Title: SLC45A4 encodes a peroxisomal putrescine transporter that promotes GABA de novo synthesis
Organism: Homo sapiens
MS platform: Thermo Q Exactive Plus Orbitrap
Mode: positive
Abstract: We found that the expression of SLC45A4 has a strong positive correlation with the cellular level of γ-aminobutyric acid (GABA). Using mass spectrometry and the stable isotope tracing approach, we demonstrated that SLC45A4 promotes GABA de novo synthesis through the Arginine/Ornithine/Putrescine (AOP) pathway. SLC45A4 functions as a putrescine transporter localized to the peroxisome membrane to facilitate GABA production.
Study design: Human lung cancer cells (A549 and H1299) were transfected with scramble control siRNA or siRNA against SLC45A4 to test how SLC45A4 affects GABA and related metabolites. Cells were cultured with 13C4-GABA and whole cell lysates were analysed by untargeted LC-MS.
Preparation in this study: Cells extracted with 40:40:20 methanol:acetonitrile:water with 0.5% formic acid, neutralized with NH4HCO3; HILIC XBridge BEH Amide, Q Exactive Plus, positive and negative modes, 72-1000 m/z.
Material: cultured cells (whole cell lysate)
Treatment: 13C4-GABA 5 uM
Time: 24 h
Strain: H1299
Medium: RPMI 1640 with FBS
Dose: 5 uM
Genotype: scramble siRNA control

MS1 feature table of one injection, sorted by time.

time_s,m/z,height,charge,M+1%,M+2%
126,792.552,1.9e5,-,-,-
126,345.327,1.8e5,2,44,-
126,650.438,1.8e5,-,-,-
126,819.640,1.7e5,-,-,-
126,344.227,1.7e5,-,-,-
126,300.201,1.7e5,-,-,-
126,880.588,1.7e5,-,-,-
126,798.597,1.6e5,1,58,-
126,804.551,1.5e5,1,46,-
126,335.346,1.5e5,-,-,-
126,753.560,1.4e5,-,-,-
126,731.605,1.4e5,-,-,-
126,792.588,1.4e5,1,59,-
126,822.634,1.4e5,1,67,-
126,860.613,1.3e5,1,60,-
126,690.506,1.3e5,-,-,-
126,358.367,1.2e5,-,-,-
126,388.253,1.2e5,-,-,-
126,186.221,1.2e5,-,-,-
126,890.660,1.1e5,-,-,-
126,729.589,1.1e5,-,-,-
126,728.520,1.1e5,-,-,-
126,886.629,1.1e5,1,67,-
126,480.308,1.1e5,-,-,-
126,634.479,1.1e5,-,-,-
126,778.573,1.0e5,-,-,-
126,858.596,9.7e4,-,-,-
126,882.603,9.7e4,1,57,82
126,742.572,9.6e4,-,-,-
126,780.588,9.4e4,-,-,-
126,812.544,9.4e4,-,-,-
126,174.149,9.2e4,-,-,-
126,773.622,9.0e4,-,-,-
126,690.540,8.1e4,-,-,-
126,361.365,8.0e4,-,-,-
126,550.385,7.6e4,-,-,-
126,518.321,7.4e4,-,-,-
126,852.558,7.3e4,-,-,-
126,558.318,7.2e4,-,-,-
126,888.642,7.2e4,-,-,-
126,132.105,6.8e4,-,-,-
126,603.534,6.6e4,-,-,-
126,544.338,6.4e4,-,-,-
126,824.612,5.8e4,-,-,-
126,750.539,2.7e5,1,51,-
126,239.148,2.3e5,-,-,-
126,866.662,2.2e5,1,73,-
126,770.602,2.0e5,1,49,-
126,415.425,1.9e5,1,32,-
126,844.650,1.6e5,-,-,-
126,387.394,1.6e5,-,-,-
126,692.523,1.4e5,1,46,-
126,811.662,1.2e5,-,-,-
126,636.496,1.0e5,-,-,-
126,893.681,8.6e4,-,-,-
126,336.109,8.3e4,-,-,-
126,887.562,8.0e4,-,-,-
126,785.649,7.6e4,-,-,-
126,726.533,7.1e4,-,-,-
126,241.203,6.6e4,-,-,-
126,284.206,5.0e4,-,-,-
126,813.680,1.9e5,1,56,-
126,256.299,1.5e5,-,-,-
126,400.270,1.3e5,-,-,-
126,838.557,1.2e5,-,-,-
126,508.375,1.1e5,-,-,-
126,814.557,9.6e4,-,-,-
126,797.622,9.5e4,-,-,-
126,876.557,8.9e4,-,-,-
126,298.096,8.6e4,-,-,-
126,526.313,7.9e4,-,-,-
126,466.328,7.0e4,-,-,-
126,510.391,6.9e4,-,-,-
126,858.550,6.1e4,-,-,-
126,208.216,5.9e4,-,-,-
126,128.107,4.9e4,-,-,-
127,790.559,2.3e5,1,47,-
127,836.544,1.3e5,1,67,-
127,725.556,1.1e5,-,-,-
127,881.592,1.0e5,-,-,-
127,391.777,8.0e4,-,-,-
127,398.761,7.9e4,-,-,-
127,184.073,6.9e4,-,-,-
127,335.848,6.5e4,-,-,-
127,842.660,6.5e4,-,-,-
127,520.334,5.8e4,-,-,-
127,743.575,5.8e4,-,-,-
127,763.533,9.5e4,-,-,-
127,813.547,6.9e4,-,-,-
127,380.163,1.1e5,-,-,-
127,846.666,7.1e4,-,-,-
127,384.207,6.3e4,-,-,-
128,380.253,5.1e4,-,-,-
128,120.048,1.3e5,-,-,-
128,816.620,6.3e4,-,-,-
128,208.169,5.6e4,-,-,-
128,202.038,5.6e4,-,-,-
128,176.989,6.8e4,-,-,-
128,203.091,5.8e4,-,-,-
129,244.190,2.8e5,-,-,-
129,141.998,4.5e4,-,-,-
129,218.015,2.7e5,-,-,-
129,80.021,2.5e5,-,-,-
129,115.117,6.1e4,-,-,-
129,289.248,1.2e5,-,-,-
129,183.061,8.2e4,-,-,-
130,239.175,5.7e4,-,-,-
130,114.128,4.7e4,-,-,-
130,367.237,3.7e4,-,-,-
130,173.078,2.0e5,-,-,-
130,239.665,6.0e4,-,-,-
130,262.165,4.0e4,-,-,-
131,211.012,8.6e4,-,-,-
131,302.243,8.5e4,-,-,-
131,266.174,5.6e4,-,-,-
131,84.064,3.6e4,-,-,-
131,203.223,1.4e5,-,-,-
131,166.667,1.3e5,2,22,-
131,252.159,4.5e4,-,-,-
131,240.975,3.6e4,-,-,-
131,239.977,9.5e4,-,-,-
131,401.206,5.7e4,-,-,-
132,431.383,1.2e5,-,-,-
132,158.165,1.0e5,-,-,-
132,273.253,4.2e4,-,-,-
132,144.138,4.1e4,-,-,-
132,241.972,4.0e4,-,-,-
132,133.086,3.6e4,-,-,-
132,101.079,3.5e4,-,-,-
132,184.133,3.2e4,-,-,-
132,419.274,1.8e5,-,-,-
132,147.168,1.4e5,-,-,-
132,129.139,9.7e4,-,-,-
132,287.220,3.5e4,-,-,-
133,125.107,8.8e4,-,-,-
133,444.379,1.4e5,-,-,-
133,130.086,8.4e4,-,-,-
133,247.003,1.4e5,-,-,-
133,365.135,6.8e4,-,-,-
133,295.157,3.2e4,-,-,-
134,217.106,9.2e4,-,-,-
134,344.984,7.1e4,-,-,-
134,188.175,4.4e4,-,-,-
134,162.008,3.7e4,-,-,-
135,128.953,1.0e5,-,-,-
135,149.013,6.1e4,-,-,-
135,408.308,5.2e4,-,-,-
135,100.087,4.8e4,-,-,-
135,165.001,4.4e4,-,-,-
135,226.047,3.1e4,-,-,-
135,175.001,1.7e5,-,-,-
135,129.094,1.4e5,-,-,-
135,72.081,5.4e4,-,-,-
136,181.982,4.5e4,-,-,-
136,182.009,3.1e4,-,-,-
137,196.154,2.1e5,-,-,-
137,204.016,5.3e4,-,-,-
137,200.034,5.2e4,-,-,-
137,158.972,5.1e4,-,-,-
137,302.973,4.6e4,-,-,-
137,175.985,4.0e4,-,-,-
137,404.992,4.0e4,-,-,-
137,178.035,3.6e4,-,-,-
137,337.104,6.8e4,-,-,-
137,230.175,3.6e4,-,-,-
138,379.993,1.2e5,-,-,-
138,389.214,5.0e4,-,-,-
138,188.128,2.6e5,1,13,-
138,206.027,2.2e5,-,-,-
138,420.970,1.0e5,-,-,-
138,107.967,8.2e4,-,-,-
138,329.243,4.7e4,-,-,-
138,420.278,4.5e4,-,-,-
138,147.076,3.7e4,-,-,-
138,278.955,3.7e4,-,-,-
138,340.020,3.3e4,-,-,-
139,339.970,3.9e4,-,-,-
140,445.383,4.2e4,-,-,-
140,286.248,3.6e4,-,-,-
140,242.052,1.1e5,-,-,-
140,296.956,4.6e4,-,-,-
140,292.284,4.4e4,-,-,-
141,208.024,3.8e4,-,-,-
142,97.076,1.2e5,-,-,-
142,99.092,4.6e4,-,-,-
142,258.169,3.5e4,-,-,-
143,239.088,3.7e4,-,-,-
143,256.964,9.2e4,-,-,-
143,157.083,5.2e4,-,-,-
143,198.989,1.6e5,-,-,-
143,202.180,1.2e5,-,-,-
143,158.996,1.1e5,-,-,-
143,89.108,5.4e4,-,-,-
143,125.025,3.7e4,-,-,-
143,223.173,3.6e4,-,-,-
143,324.216,3.2e4,-,-,-
144,263.984,4.6e4,-,-,-
144,378.959,3.5e4,-,-,-
144,320.341,3.2e4,-,-,-
144,320.896,3.4e4,-,-,-
